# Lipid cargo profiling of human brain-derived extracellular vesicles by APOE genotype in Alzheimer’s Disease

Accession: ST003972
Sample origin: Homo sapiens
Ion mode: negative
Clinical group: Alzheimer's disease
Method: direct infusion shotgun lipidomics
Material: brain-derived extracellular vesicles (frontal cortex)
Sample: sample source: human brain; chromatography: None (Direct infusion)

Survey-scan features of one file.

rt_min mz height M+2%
2.17 703.522 5.2e4 -
2.17 836.621 5.1e4 -
2.17 872.531 5.0e4 -
2.17 752.560 4.9e4 -
2.17 745.524 4.5e4 -
2.17 922.658 3.7e4 -
2.17 642.947 3.7e4 -
2.17 682.509 3.7e4 -
2.17 821.859 3.6e4 -
2.17 986.938 3.5e4 -
2.18 564.586 4.0e4 -
2.18 752.502 3.8e4 -
2.19 848.656 6.2e4 -
2.19 832.646 4.6e4 -
2.20 865.579 7.6e4 -
2.20 699.982 7.4e4 -
2.20 965.563 7.3e4 -
2.20 912.490 6.9e4 -
2.20 638.369 6.5e4 -
2.20 721.505 6.4e4 -
2.20 896.567 6.3e4 -
2.20 930.638 6.3e4 -
2.20 658.573 6.1e4 -
2.20 755.544 5.9e4 -
2.20 883.519 5.9e4 -
2.20 692.380 5.5e4 -
2.20 842.520 5.3e4 -
2.20 581.330 5.1e4 -
2.20 718.395 5.1e4 -
2.20 950.534 5.0e4 -
2.20 943.806 4.9e4 -
2.20 763.571 4.7e4 -
2.20 824.475 4.7e4 -
2.20 781.522 4.2e4 -
2.20 614.529 4.0e4 -
2.20 860.535 4.0e4 -
2.20 662.369 3.8e4 -
2.21 599.322 5.0e4 -
2.21 558.315 4.7e4 -
2.21 799.534 4.5e4 -
2.21 841.539 4.2e4 -
2.22 675.272 6.9e4 -
2.22 727.475 3.4e4 -
2.22 752.560 5.7e4 -
2.22 881.522 5.3e4 -
2.22 783.539 4.8e4 -
2.22 846.531 4.5e4 -
2.22 578.276 4.4e4 -
2.22 828.506 4.1e4 -
2.22 875.614 4.0e4 -
2.23 795.574 4.1e4 -
2.24 875.679 4.4e4 -
2.25 806.572 5.2e4 -
2.25 817.506 4.9e4 -
2.25 704.379 4.0e4 -
2.26 896.495 7.1e4 -
2.26 842.551 6.1e4 -
2.26 757.504 6.1e4 -
2.26 779.545 5.9e4 -
2.26 930.502 5.5e4 -
2.26 728.526 5.4e4 -
2.26 676.385 5.2e4 -
2.26 788.584 4.9e4 -
2.26 585.436 4.7e4 -
2.26 729.565 4.6e4 -
2.26 736.488 4.6e4 -
2.26 669.298 4.4e4 -
2.26 654.364 4.4e4 -
2.26 565.335 4.2e4 -
2.26 974.790 4.1e4 -
2.26 830.594 4.1e4 -
2.27 830.520 6.5e4 -
2.27 854.557 5.7e4 -
2.27 589.499 5.7e4 -
2.27 805.504 5.4e4 -
2.27 821.633 5.3e4 -
2.27 570.467 4.0e4 -
2.27 724.530 3.9e4 -
2.27 560.300 3.7e4 -
2.27 845.613 3.5e4 -
2.29 841.506 4.2e4 -
2.29 709.443 4.0e4 -
2.29 564.586 3.9e4 -
2.29 838.525 3.8e4 -
2.30 736.990 5.8e4 -
2.30 850.649 5.3e4 -
2.30 710.624 5.1e4 -
2.30 765.528 5.1e4 -
2.30 682.396 4.2e4 -
2.30 552.274 3.9e4 -
2.31 798.566 6.7e4 -
2.31 660.555 6.3e4 -
2.31 853.848 5.0e4 -
2.31 677.493 3.7e4 -
2.32 692.944 6.6e4 -
2.32 838.597 6.5e4 -
2.32 776.438 6.4e4 -
2.32 715.005 6.0e4 -
2.32 699.982 6.0e4 -
2.32 578.276 5.9e4 -
